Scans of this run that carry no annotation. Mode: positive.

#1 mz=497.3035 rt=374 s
<mass>107.086 147.116 161.136 184.076 227.175 275.200 370.880 431.247 461.287 461.791 462.289 479.314 495.302 497.310</mass>
<rel_int>13 11 11 23 11 13 14 20 71 35 14 16 21 100</rel_int>

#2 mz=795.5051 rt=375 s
<mass>97.068 116.076 209.196 277.214 337.248 355.263 357.279 359.653 391.133 623.918 723.492 724.485 725.510 795.508</mass>
<rel_int>4 4 4 6 6 9 9 8 5 5 10 8 6 100</rel_int>

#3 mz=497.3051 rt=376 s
<mass>135.121 138.059 145.098 159.117 184.078 199.113 247.091 336.692 353.213 355.226 461.290 461.790 495.305 497.310</mass>
<rel_int>16 21 20 20 24 18 16 15 24 15 70 29 17 100</rel_int>

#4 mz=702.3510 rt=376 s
<mass>123.114 235.169 268.141 281.110 335.129 336.137 358.276 369.266 494.222 539.321 631.518 647.383 672.345 702.353</mass>
<rel_int>14 14 13 15 22 13 14 13 13 13 14 13 21 100</rel_int>

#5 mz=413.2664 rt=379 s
<mass>93.070 105.069 107.083 133.097 145.100 147.116 151.073 161.133 175.115 188.043 202.123 211.147 411.261 413.264</mass>
<rel_int>12 9 12 10 19 8 13 13 9 11 9 12 9 100</rel_int>

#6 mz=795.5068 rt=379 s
<mass>111.137 161.134 215.146 235.171 241.096 337.251 355.273 371.292 373.273 401.291 541.146 587.829 792.478 795.508</mass>
<rel_int>4 6 5 5 4 5 4 38 6 4 4 4 4 100</rel_int>

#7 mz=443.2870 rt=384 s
<mass>107.049 145.103 153.097 171.116 171.149 173.127 211.150 236.109 262.079 271.169 280.135 419.130 425.279 443.287</mass>
<rel_int>9 10 16 13 10 9 11 11 10 10 11 9 18 100</rel_int>

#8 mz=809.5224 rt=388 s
<mass>121.098 333.180 366.452 397.188 428.151 457.320 464.113 516.905 546.966 672.446 737.501 738.507 806.498 809.524</mass>
<rel_int>1 1 1 1 1 1 1 1 1 1 8 2 1 100</rel_int>

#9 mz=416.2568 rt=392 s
<mass>104.105 157.101 159.121 184.074 209.087 232.106 254.910 259.206 319.097 346.246 354.206 380.243 414.238 416.257</mass>
<rel_int>44 29 35 27 23 25 23 36 35 23 33 35 29 100</rel_int>

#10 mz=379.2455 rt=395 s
<mass>47.976 121.957 208.128 209.015 214.998 222.124 252.024 252.191 272.902 297.200 335.189 336.184 337.205 379.244</mass>
<rel_int>12 10 11 10 10 11 10 10 11 17 34 24 12 100</rel_int>

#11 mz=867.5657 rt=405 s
<mass>118.100 213.125 412.252 425.273 427.273 465.304 466.307 469.271 506.285 548.156 715.419 795.541 796.547 867.565</mass>
<rel_int>1 2 1 2 1 3 1 1 1 1 1 4 2 100</rel_int>

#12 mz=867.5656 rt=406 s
<mass>105.073 131.068 147.126 329.108 425.267 427.280 465.295 467.314 716.122 734.103 795.539 796.546 864.416 867.565</mass>
<rel_int>1 1 1 1 1 1 1 2 1 1 6 1 1 100</rel_int>

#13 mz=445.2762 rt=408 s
<mass>123.121 135.078 149.093 161.132 175.108 189.128 203.173 327.175 380.769 409.264 409.759 425.282 443.294 445.277</mass>
<rel_int>14 11 13 14 13 11 10 11 12 33 20 11 12 100</rel_int>

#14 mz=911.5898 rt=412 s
<mass>131.052 166.033 187.137 197.131 276.973 376.124 426.257 479.293 509.380 575.255 584.758 709.778 802.917 911.592</mass>
<rel_int>5 5 5 4 4 5 4 6 4 4 4 5 5 100</rel_int>

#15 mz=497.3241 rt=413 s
<mass>107.088 159.116 260.902 337.264 360.222 374.802 382.710 385.844 415.852 420.470 427.292 480.273 495.323 497.326</mass>
<rel_int>10 10 10 12 10 12 10 10 11 10 12 10 17 100</rel_int>

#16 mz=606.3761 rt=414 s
<mass>131.069 151.046 174.069 327.186 337.208 355.207 451.240 512.022 570.366 570.479 570.869 571.370 571.865 606.378</mass>
<rel_int>6 4 4 4 5 4 5 4 40 4 22 11 8 100</rel_int>

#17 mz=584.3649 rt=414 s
<mass>93.072 131.072 209.167 214.045 230.117 313.189 344.251 460.318 548.352 548.857 549.348 549.862 582.417 584.362</mass>
<rel_int>5 7 4 5 6 6 6 4 44 23 10 6 5 100</rel_int>

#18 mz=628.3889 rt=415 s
<mass>111.078 173.130 265.819 317.204 335.124 335.157 369.194 592.376 592.879 593.369 593.879 594.374 615.599 628.387</mass>
<rel_int>10 14 9 15 12 9 9 65 39 15 14 14 9 100</rel_int>

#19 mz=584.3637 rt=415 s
<mass>131.069 230.121 248.179 392.814 399.958 481.297 519.329 522.351 523.356 548.351 548.856 549.360 549.852 584.363</mass>
<rel_int>5 4 4 4 4 5 4 4 4 49 28 5 8 100</rel_int>

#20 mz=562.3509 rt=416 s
<mass>117.093 132.071 143.086 230.116 277.221 335.127 375.823 427.281 444.270 526.340 526.841 527.341 527.846 562.351</mass>
<rel_int>6 6 5 6 5 5 5 5 5 60 37 13 5 100</rel_int>

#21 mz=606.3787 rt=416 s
<mass>87.041 131.069 259.137 301.143 335.125 338.880 541.248 545.354 565.097 570.255 570.364 570.868 571.363 606.375</mass>
<rel_int>4 7 5 7 9 5 7 6 5 5 43 26 8 100</rel_int>

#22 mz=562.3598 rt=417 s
<mass>131.075 149.094 157.082 181.082 213.166 371.301 429.300 498.318 526.347 526.847 527.345 533.350 559.366 562.360</mass>
<rel_int>7 6 6 7 6 7 19 7 44 22 15 7 6 100</rel_int>

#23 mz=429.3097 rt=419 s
<mass>64.027 91.060 145.104 187.026 213.165 289.824 301.145 305.271 400.291 413.253 414.254 415.262 427.303 429.309</mass>
<rel_int>1 1 2 3 2 1 2 2 2 2 2 2 2 100</rel_int>

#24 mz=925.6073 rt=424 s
<mass>78.001 109.105 293.231 301.142 302.150 427.285 588.794 701.698 733.919 853.590 854.575 923.006 923.416 925.607</mass>
<rel_int>3 3 3 33 5 4 3 3 3 5 3 6 3 100</rel_int>

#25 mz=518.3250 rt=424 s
<mass>95.046 104.107 154.167 243.128 295.079 319.225 367.191 376.247 378.270 383.851 433.253 489.329 516.366 518.323</mass>
<rel_int>9 9 8 10 9 10 9 8 9 9 11 14 12 100</rel_int>

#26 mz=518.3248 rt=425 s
<mass>91.056 95.048 184.073 265.176 301.141 317.181 335.146 346.864 482.231 482.818 489.297 490.312 516.337 518.323</mass>
<rel_int>13 14 15 11 17 21 13 13 13 19 13 13 12 100</rel_int>

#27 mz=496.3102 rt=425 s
<mass>99.075 124.038 125.095 147.141 229.056 231.120 252.927 275.161 427.276 460.303 460.806 467.310 493.285 496.311</mass>
<rel_int>7 10 7 8 9 7 11 7 9 7 10 8 9 100</rel_int>

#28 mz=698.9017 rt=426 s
<mass>210.045 279.207 399.060 449.249 606.880 612.389 613.402 665.412 695.449 695.893 696.397 696.444 696.890 698.898</mass>
<rel_int>14 12 14 13 12 17 14 33 14 30 17 20 17 100</rel_int>

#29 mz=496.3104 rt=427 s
<mass>89.061 131.070 155.009 184.076 252.137 260.992 306.128 325.948 346.211 368.754 391.353 461.327 467.302 496.311</mass>
<rel_int>7 6 7 6 5 6 6 6 5 5 5 6 8 100</rel_int>

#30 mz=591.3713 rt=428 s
<mass>131.069 159.121 180.062 301.138 313.213 327.180 339.216 357.142 472.229 555.359 555.860 556.364 556.866 591.368</mass>
<rel_int>4 5 4 5 6 4 7 4 4 49 29 13 4 100</rel_int>

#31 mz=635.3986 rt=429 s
<mass>131.069 226.946 255.189 301.141 325.252 331.227 345.234 571.351 588.373 599.384 599.823 599.887 600.394 635.395</mass>
<rel_int>10 7 6 6 6 5 6 6 7 58 6 38 7 100</rel_int>

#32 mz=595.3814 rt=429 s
<mass>187.041 243.122 301.130 319.228 533.336 555.854 556.374 562.343 591.870 592.370 592.874 593.406 593.874 595.380</mass>
<rel_int>4 4 4 8 6 6 10 14 8 16 6 5 5 100</rel_int>

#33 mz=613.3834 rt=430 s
<mass>104.079 131.070 301.135 313.201 315.191 335.124 345.231 400.256 569.153 577.372 577.875 578.375 578.880 613.383</mass>
<rel_int>6 6 4 5 6 7 6 4 4 27 16 9 7 100</rel_int>

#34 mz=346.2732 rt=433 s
<mass>109.099 111.049 123.049 133.101 154.133 158.057 191.128 207.184 228.030 254.216 273.165 281.041 341.234 346.271</mass>
<rel_int>5 5 4 5 4 5 4 4 4 4 4 4 4 100</rel_int>

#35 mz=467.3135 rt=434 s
<mass>89.062 95.083 161.015 166.095 193.100 193.189 317.248 339.221 357.235 385.181 429.280 464.304 465.311 467.313</mass>
<rel_int>9 7 7 7 9 7 9 10 13 12 8 13 9 100</rel_int>

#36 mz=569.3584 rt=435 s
<mass>75.885 77.041 186.125 247.240 301.143 303.140 357.234 361.185 362.237 477.263 533.343 540.361 540.860 569.358</mass>
<rel_int>2 3 3 2 4 4 2 3 2 3 6 4 4 100</rel_int>

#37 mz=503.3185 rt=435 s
<mass>145.069 165.087 175.146 180.078 201.097 265.890 301.147 329.316 371.246 381.855 467.308 467.808 468.306 503.320</mass>
<rel_int>6 6 6 6 7 6 7 6 5 6 54 45 10 100</rel_int>

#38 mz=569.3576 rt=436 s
<mass>138.008 159.083 189.077 301.142 303.138 361.177 419.226 419.289 477.269 525.337 533.353 533.848 540.354 569.359</mass>
<rel_int>3 2 3 4 5 3 4 3 3 3 4 5 6 100</rel_int>

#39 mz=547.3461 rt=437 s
<mass>79.065 87.043 131.074 184.074 317.158 343.224 345.235 417.256 491.278 511.334 511.834 518.343 519.342 547.346</mass>
<rel_int>3 3 2 3 2 4 3 2 3 4 3 3 2 100</rel_int>

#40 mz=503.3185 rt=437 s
<mass>180.076 194.113 233.070 314.667 356.422 384.120 437.229 467.308 467.810 468.308 468.811 501.305 501.359 503.318</mass>
<rel_int>7 6 8 6 6 6 6 85 36 13 8 6 6 100</rel_int>

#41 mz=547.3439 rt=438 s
<mass>99.080 105.069 249.098 289.231 296.128 345.236 375.198 376.204 433.232 496.324 511.331 518.349 538.920 547.344</mass>
<rel_int>3 4 4 3 3 13 3 4 4 3 8 4 3 100</rel_int>

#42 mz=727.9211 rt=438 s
<mass>158.117 210.044 424.156 540.243 641.434 694.939 716.935 717.943 724.430 724.909 725.420 725.916 726.402 727.920</mass>
<rel_int>4 5 8 5 7 7 6 5 4 11 17 7 8 100</rel_int>

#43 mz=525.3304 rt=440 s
<mass>184.073 211.991 331.172 342.078 369.805 389.205 481.362 482.364 483.364 496.327 496.839 505.285 513.269 525.331</mass>
<rel_int>10 7 11 7 7 8 14 20 7 8 6 9 9 100</rel_int>

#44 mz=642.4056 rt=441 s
<mass>317.207 321.210 339.217 343.222 346.274 356.212 357.229 606.394 606.899 607.391 607.904 639.406 640.407 642.407</mass>
<rel_int>5 6 5 8 5 5 8 37 20 9 7 7 5 100</rel_int>

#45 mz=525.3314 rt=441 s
<mass>86.102 184.074 293.680 353.826 373.239 389.217 407.266 455.330 481.368 482.373 489.829 496.327 496.824 525.332</mass>
<rel_int>7 9 5 5 5 5 7 6 11 8 6 14 8 100</rel_int>

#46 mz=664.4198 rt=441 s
<mass>131.068 137.059 337.198 339.217 343.217 365.200 599.372 628.405 628.654 628.908 629.414 629.851 639.833 664.418</mass>
<rel_int>5 6 9 5 7 8 8 28 5 38 13 6 5 100</rel_int>

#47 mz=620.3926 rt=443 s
<mass>297.239 321.240 322.243 357.248 393.968 413.973 475.997 477.993 540.006 558.018 584.379 584.882 585.376 620.392</mass>
<rel_int>24 67 22 10 18 14 16 26 53 16 42 36 10 100</rel_int>

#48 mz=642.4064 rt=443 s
<mass>117.091 343.223 344.220 344.243 346.273 347.277 356.223 357.232 606.397 606.896 606.942 607.399 640.408 642.404</mass>
<rel_int>10 23 12 6 12 9 7 6 22 24 6 12 8 100</rel_int>

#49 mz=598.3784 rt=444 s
<mass>117.057 131.070 208.061 299.256 301.138 311.255 327.236 562.367 562.868 563.376 563.862 578.980 582.371 598.378</mass>
<rel_int>4 6 7 8 7 7 5 40 29 5 9 5 6 100</rel_int>

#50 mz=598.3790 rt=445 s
<mass>133.087 195.117 255.160 301.146 321.238 324.113 366.132 536.375 562.368 562.807 562.866 563.377 563.872 598.379</mass>
<rel_int>5 5 3 7 7 3 4 4 20 4 10 4 4 100</rel_int>

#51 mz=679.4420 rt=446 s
<mass>95.089 98.060 105.069 117.090 144.080 183.152 337.215 367.244 390.343 642.438 676.399 676.460 677.426 679.441</mass>
<rel_int>3 3 3 4 3 3 3 3 3 3 4 3 4 100</rel_int>

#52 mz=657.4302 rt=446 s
<mass>108.082 159.113 165.130 217.147 233.076 347.267 348.280 532.148 544.486 601.378 648.714 651.608 654.420 657.428</mass>
<rel_int>3 3 3 3 3 3 3 4 3 3 3 5 5 100</rel_int>

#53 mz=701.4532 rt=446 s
<mass>108.082 115.074 117.090 215.130 224.059 313.218 343.245 355.199 613.414 644.010 698.441 698.527 698.947 701.454</mass>
<rel_int>7 6 9 6 10 7 8 6 8 9 8 12 7 100</rel_int>

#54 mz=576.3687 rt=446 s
<mass>90.062 103.037 137.110 302.144 317.156 327.198 389.247 422.262 527.508 540.356 540.859 541.361 573.362 576.365</mass>
<rel_int>5 5 6 6 6 5 5 5 5 19 8 6 5 100</rel_int>

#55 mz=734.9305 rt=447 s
<mass>115.076 210.043 228.063 457.332 487.317 496.218 648.917 723.940 731.448 731.915 732.421 732.916 733.424 734.928</mass>
<rel_int>3 5 3 4 4 4 3 5 5 13 16 8 4 100</rel_int>

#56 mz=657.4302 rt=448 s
<mass>102.069 108.090 173.097 181.038 213.140 429.292 594.737 595.376 621.100 625.443 642.405 653.890 654.403 657.429</mass>
<rel_int>3 4 4 3 3 3 3 3 4 4 3 5 3 100</rel_int>

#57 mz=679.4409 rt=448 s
<mass>245.113 298.249 315.115 345.237 361.877 395.264 471.197 558.322 650.929 661.454 675.403 676.924 677.458 679.441</mass>
<rel_int>7 6 5 5 7 5 6 6 5 5 5 8 6 100</rel_int>

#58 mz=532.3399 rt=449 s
<mass>131.075 136.014 169.103 252.144 259.136 319.208 329.876 331.209 467.300 496.330 496.831 497.332 497.845 532.340</mass>
<rel_int>5 6 5 5 5 5 5 11 5 81 22 23 6 100</rel_int>

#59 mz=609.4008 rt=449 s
<mass>117.090 240.920 301.140 331.212 333.237 347.169 429.284 434.826 463.255 579.335 580.338 606.359 606.858 607.383</mass>
<rel_int>44 37 45 56 100 51 49 35 50 49 42 34 54 56</rel_int>

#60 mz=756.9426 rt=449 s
<mass>366.114 417.719 424.160 482.204 670.438 670.937 745.953 746.457 746.959 753.937 754.435 754.597 754.936 756.945</mass>
<rel_int>5 4 6 5 11 4 8 8 4 11 12 4 5 100</rel_int>

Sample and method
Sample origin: Mus musculus
MS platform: maXis
This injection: material: feces; method: C18 reverse phase, positive ESI LC-MS/MS; treatment stage: Treatment; treatment: drinking water only (control); time: day of treatment: d2
Tags: Metabolomics
Accession: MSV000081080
